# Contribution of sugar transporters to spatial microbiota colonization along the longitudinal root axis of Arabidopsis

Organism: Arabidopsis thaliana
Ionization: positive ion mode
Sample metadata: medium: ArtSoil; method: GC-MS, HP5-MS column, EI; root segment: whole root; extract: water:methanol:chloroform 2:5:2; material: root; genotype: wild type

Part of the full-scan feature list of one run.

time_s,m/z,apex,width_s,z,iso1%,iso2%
447,136.983,4.1e3,1,-,-,-
447,180.984,3.6e3,2,-,-,-
447,119.030,3.2e3,1,-,-,-
447,210.027,3.1e3,1,-,-,-
447,61.011,3.7e3,2,-,-,-
449,117.070,4.1e3,1,-,-,-
451,241.051,3.3e3,1,-,-,-
451,134.042,1.8e4,30,1,11,-
451,184.038,1.7e4,2,1,11,-
451,130.067,1.1e4,30,-,-,-
451,110.020,5.9e3,2,1,7,-
453,189.084,4.5e3,2,-,-,-
453,86.041,2.6e4,1,1,10,9
453,102.036,2.3e4,1,-,-,-
453,146.080,1.9e4,1,-,-,-
453,60.030,1.8e4,1,-,-,-
453,119.074,1.8e4,2,-,-,-
453,104.053,1.7e4,1,-,-,-
453,130.057,1.6e4,1,-,-,-
453,99.036,1.6e4,1,-,-,-
453,162.075,1.1e4,1,-,-,-
453,171.075,1.1e4,1,-,-,-
453,72.037,1.0e4,2,-,-,-
453,102.068,1.0e4,1,-,-,-
453,61.021,9.8e3,1,-,-,-
453,116.046,8.1e3,1,-,-,-
453,100.006,7.9e3,1,-,-,-
453,101.053,6.3e3,2,-,-,-
453,189.087,4.9e3,2,-,-,-
453,105.062,4.5e3,2,-,-,-
453,100.052,3.6e3,2,-,-,-
453,71.021,3.4e3,1,-,-,-
453,135.075,3.3e3,2,-,-,-
453,101.055,4.8e3,1,-,-,-
453,176.090,4.2e3,1,-,-,-
453,135.080,3.5e3,1,-,-,-
453,70.021,3.5e3,2,-,-,-
454,237.014,4.6e3,1,-,-,-
454,210.998,2.9e4,1,1,16,10
454,253.044,9.9e3,1,1,20,-
454,133.015,4.9e3,2,-,-,-
454,227.030,3.3e3,2,-,-,-
454,225.049,3.3e3,1,1,23,-
456,149.054,8.1e3,9,-,-,-
456,188.090,7.4e3,1,1,19,-
456,216.085,6.9e3,1,-,-,-
456,172.060,6.0e3,2,1,21,10
456,117.071,3.7e3,1,-,-,-
456,71.085,7.9e3,2,1,8,-
456,131.034,5.0e3,17,-,-,-
456,85.100,4.6e3,2,-,-,-
458,149.052,4.9e3,3,-,-,-
463,149.053,7.2e3,13,-,-,-
463,66.020,3.5e3,2,-,-,-
466,117.071,9.7e3,3,-,-,-
468,64.011,6.7e3,2,-,-,-
468,130.067,2.5e4,2,-,-,-
468,63.006,2.4e4,1,-,-,-
468,60.024,2.2e4,1,-,-,-
468,72.038,2.1e4,1,-,-,-
468,116.051,1.7e4,1,-,-,-
468,107.016,1.5e4,2,-,-,-
468,76.024,1.5e4,2,-,-,-
468,91.034,1.4e4,1,-,-,-
468,195.035,1.4e4,1,1,11,-
468,108.024,1.1e4,1,-,-,-
468,127.021,1.0e4,2,-,-,-
468,61.011,1.0e4,2,-,-,-
468,88.018,9.4e3,1,-,-,-
468,143.012,9.2e3,1,1,11,-
468,131.072,6.3e3,1,-,-,-
468,70.016,6.2e3,2,-,-,-
468,126.014,6.2e3,2,-,-,-
468,200.068,5.7e3,1,-,-,-
468,100.020,5.4e3,2,-,-,-
468,232.040,5.0e3,1,-,-,-
468,80.996,4.9e3,1,-,-,-
468,109.013,4.6e3,2,-,-,-
468,120.030,3.8e3,2,-,-,-
468,227.054,3.6e3,1,-,-,-
468,88.053,3.4e3,1,-,-,-
468,71.029,3.2e3,2,-,-,-
470,369.118,1.3e4,1,1,37,26
470,265.017,5.2e3,2,1,28,-
470,248.986,3.8e3,1,-,-,-
471,207.030,4.7e3,2,-,-,-
471,117.034,3.4e3,2,-,-,-
473,218.108,6.8e3,1,1,25,-
475,169.029,5.9e3,2,-,-,-
477,169.030,4.6e3,2,-,-,-
479,131.033,3.5e3,6,-,-,-
480,159.118,6.6e3,1,-,-,-
480,131.037,3.4e3,2,-,-,-
482,207.030,1.2e4,2,1,22,14
483,265.016,1.8e4,1,1,27,22
483,248.986,1.2e4,1,1,27,26
483,191.000,4.3e3,2,-,-,-
483,149.054,3.1e4,2,-,-,-
483,74.045,1.3e4,2,-,-,-
483,131.035,1.1e4,2,-,-,-
